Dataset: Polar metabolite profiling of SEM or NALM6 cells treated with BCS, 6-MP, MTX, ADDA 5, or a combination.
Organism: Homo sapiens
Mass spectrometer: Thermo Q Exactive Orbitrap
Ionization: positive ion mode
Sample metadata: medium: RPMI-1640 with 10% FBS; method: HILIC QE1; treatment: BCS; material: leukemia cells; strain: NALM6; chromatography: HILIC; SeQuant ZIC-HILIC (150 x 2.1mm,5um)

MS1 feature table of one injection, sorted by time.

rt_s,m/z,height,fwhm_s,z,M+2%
725,197.055,5.7e4,29,-,-
725,159.076,5.2e4,21,-,-
725,72.044,4.2e4,20,-,-
725,830.752,4.1e4,15,-,-
725,121.028,3.9e4,10,-,-
727,640.044,1.1e5,15,-,-
727,123.100,5.7e4,18,-,-
727,403.061,5.4e4,10,-,-
727,412.940,5.2e4,33,-,-
728,520.103,6.3e4,18,-,-
728,206.066,5.8e4,36,-,-
728,464.080,5.4e4,13,-,-
728,485.053,5.0e4,15,-,-
728,144.076,4.9e4,18,-,-
728,163.097,4.8e4,41,-,-
730,407.985,1.2e5,21,-,-
730,453.954,7.7e4,21,-,-
730,147.080,5.1e4,34,-,-
730,103.058,3.8e4,15,-,-
732,189.159,1.8e5,21,-,-
732,286.097,5.4e4,10,-,-
732,160.096,5.0e4,149,-,-
733,124.078,2.5e5,8,-,-
733,124.123,2.4e5,13,-,-
733,118.079,1.6e5,150,-,-
733,621.568,8.7e4,13,-,-
733,154.097,5.0e4,87,-,-
735,621.317,7.7e4,29,-,-
735,227.183,5.2e4,72,-,-
735,132.076,5.0e4,33,-,-
736,424.101,2.0e5,13,-,-
736,333.092,8.6e4,21,-,-
736,226.159,6.2e4,47,-,-
736,419.112,5.8e4,36,-,-
736,367.093,4.6e4,10,-,-
736,112.087,4.4e4,33,-,-
736,428.021,3.8e4,15,-,-
738,165.088,8.2e5,160,-,-
738,116.070,6.1e5,21,-,-
738,184.108,4.0e5,75,1,-
738,176.139,3.4e5,7,-,-
738,124.095,2.6e5,7,-,-
738,124.076,1.5e5,11,-,-
738,73.076,1.4e5,11,-,-
738,115.086,1.3e5,20,-,-
738,139.988,1.1e5,15,-,-
738,270.147,1.0e5,73,-,-
738,162.961,9.8e4,23,-,-
738,158.986,6.8e4,16,-,-
738,403.118,6.3e4,24,-,-
738,168.076,6.1e4,23,-,-
738,406.058,5.7e4,10,-,-
738,228.097,4.4e4,23,-,-
738,156.149,4.4e4,13,-,-
738,122.060,4.2e4,24,-,-
740,369.249,1.3e5,23,-,-
740,712.218,9.6e4,15,-,-
740,206.055,7.6e4,15,-,-
740,827.919,6.3e4,8,-,-
740,102.066,5.5e4,31,-,-
740,354.987,5.1e4,33,-,-
740,164.034,4.9e4,98,-,-
740,330.336,4.8e4,46,-,-
741,334.076,1.1e5,16,-,-
741,329.004,4.2e4,26,-,-
741,137.059,4.2e4,20,-,-
741,258.109,3.8e4,10,-,-
743,133.097,4.2e5,23,-,-
743,156.990,1.4e5,21,-,-
743,180.972,5.3e4,13,-,-
743,536.005,4.9e4,28,-,-
743,97.076,4.8e4,47,-,-
745,399.346,5.0e4,34,-,-
745,150.018,4.7e4,34,-,-
746,85.076,1.9e5,13,-,-
746,119.081,9.3e4,13,-,-
746,485.219,5.7e4,74,-,-
746,120.055,5.2e4,54,-,-
746,203.066,4.8e4,41,-,-
746,212.055,4.7e4,23,-,-
746,198.185,4.5e4,33,-,-
746,381.171,4.5e4,59,-,-
746,663.452,4.5e4,34,-,-
746,125.107,4.4e4,10,-,-
746,99.068,4.3e4,11,-,-
746,98.096,4.3e4,18,-,-
746,260.185,4.1e4,20,-,-
746,158.081,3.9e4,21,-,-
748,76.039,5.3e5,13,-,-
748,408.113,4.1e5,15,1,-
748,380.082,2.9e5,16,1,-
748,401.011,1.9e5,15,-,-
748,358.076,6.8e4,15,-,-
748,188.128,4.9e4,21,-,-
748,327.034,4.7e4,8,-,-
748,92.034,4.3e4,10,-,-
748,137.034,4.0e4,13,-,-
749,385.037,6.3e5,16,1,-
749,345.044,2.3e5,13,-,-
749,386.071,1.4e5,10,-,-
